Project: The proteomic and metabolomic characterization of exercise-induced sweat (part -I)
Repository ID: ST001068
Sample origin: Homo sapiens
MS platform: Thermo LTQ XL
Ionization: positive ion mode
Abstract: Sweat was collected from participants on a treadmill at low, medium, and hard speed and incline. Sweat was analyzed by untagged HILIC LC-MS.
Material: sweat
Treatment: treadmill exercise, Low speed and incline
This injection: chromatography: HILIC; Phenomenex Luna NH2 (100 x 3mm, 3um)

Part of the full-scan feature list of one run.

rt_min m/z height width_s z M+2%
6.63 163.071 1.8e5 2 - -
6.65 133.060 1.7e5 2 - -
6.66 186.877 1.6e5 2 - -
6.66 186.861 1.5e5 2 - -
6.67 255.144 1.5e5 2 - -
6.69 86.096 1.8e5 2 - -
6.70 249.109 1.8e5 2 - -
6.71 186.879 1.8e5 1 - -
6.75 75.100 1.7e5 16 - -
6.75 212.150 1.8e5 2 - -
6.78 186.874 1.6e5 2 - -
6.80 205.081 2.7e5 2 - -
6.83 235.092 2.4e5 1 - -
6.86 124.086 1.5e5 2 - -
6.88 186.869 1.8e5 2 - -
6.92 240.179 1.5e5 1 - -
6.92 124.087 1.9e5 1 - -
6.92 86.096 1.8e5 19 - -
6.92 139.119 1.6e5 9 - -
6.94 76.039 1.7e5 1 - -
6.97 119.117 1.8e5 3 - -
6.97 139.119 1.6e5 2 - -
6.99 186.879 1.7e5 2 - -
7.05 212.149 1.7e5 2 - -
7.06 139.119 1.7e5 7 - -
7.08 186.875 1.9e5 4 - -
7.11 75.100 2.1e5 17 - -
7.12 124.086 1.5e5 3 - -
7.14 139.118 1.5e5 2 - -
7.16 86.096 1.9e5 5 - -
7.20 175.119 1.2e7 3 1 -
7.20 185.127 7.7e6 2 - -
7.21 359.238 4.7e5 2 - -
7.21 349.230 3.6e5 2 - -
7.21 184.122 2.6e5 2 - -
7.21 249.045 9.7e5 3 - -
7.25 139.119 1.7e5 2 - -
7.27 227.115 1.5e5 2 - -
7.28 240.180 1.6e5 2 - -
7.30 139.119 1.5e5 3 - -
7.31 75.100 1.8e5 17 - -
7.33 72.080 2.0e5 10 - -
7.34 186.890 1.6e5 2 - -
7.34 175.119 9.8e5 4 - -
7.35 147.112 4.0e6 3 1 -
7.35 137.103 4.8e5 3 - -
7.35 130.086 4.0e5 3 - -
7.35 154.124 2.1e5 2 - -
7.35 155.127 6.1e6 3 - -
7.36 79.989 8.8e5 87 - -
7.37 90.091 3.1e5 13 - -
7.37 84.080 1.6e5 3 - -
7.39 212.149 2.1e5 1 - -
7.41 133.097 7.5e6 4 1 -
7.41 116.070 1.2e6 4 - -
7.41 246.156 1.7e5 3 - -
7.42 285.119 2.8e5 4 - -
7.42 156.077 2.8e5 3 - -
7.42 115.086 1.1e6 5 - -
7.43 70.065 1.9e5 7 - -
7.50 186.883 1.8e5 1 - -
7.52 213.098 2.0e5 2 - -
7.53 75.100 1.6e5 3 - -
7.54 87.091 2.0e5 11 - -
7.56 72.080 1.9e5 23 - -
7.56 139.118 1.5e5 14 - -
7.58 186.872 2.0e5 4 - -
7.64 75.100 2.0e5 15 - -
7.65 186.861 1.4e5 1 - -
7.76 87.091 2.1e5 10 - -
7.77 86.096 2.2e5 29 - -
7.77 124.086 1.9e5 2 - -
7.82 139.118 1.6e5 4 - -
7.83 72.081 1.6e5 1 - -
7.85 186.865 2.2e5 3 - -
7.92 186.882 1.9e5 2 - -
7.92 87.091 1.9e5 6 - -
7.97 72.081 2.1e5 13 - -
7.98 186.876 2.0e5 2 - -
7.99 75.100 1.6e5 10 - -
8.01 186.879 1.9e5 2 - -
8.03 87.091 2.1e5 1 - -
8.04 186.873 2.3e5 1 - -
8.05 212.149 1.8e5 6 - -
8.08 186.886 1.9e5 1 - -
8.10 86.096 2.2e5 14 - -
8.11 186.869 1.5e5 1 - -
8.11 87.091 1.8e5 4 - -
8.13 72.081 1.9e5 14 - -
8.16 87.091 2.4e5 3 - -
8.17 75.099 1.8e5 4 - -
8.19 86.096 1.8e5 2 - -
8.19 152.036 1.7e5 5 - -
8.20 186.875 1.6e5 3 - -
8.22 153.033 2.2e5 11 - -
8.22 110.008 1.8e5 8 - -
8.23 212.150 1.5e5 4 - -
8.25 87.091 1.7e5 4 - -
8.26 151.035 1.5e6 12 - -
8.26 186.879 1.8e5 1 - -
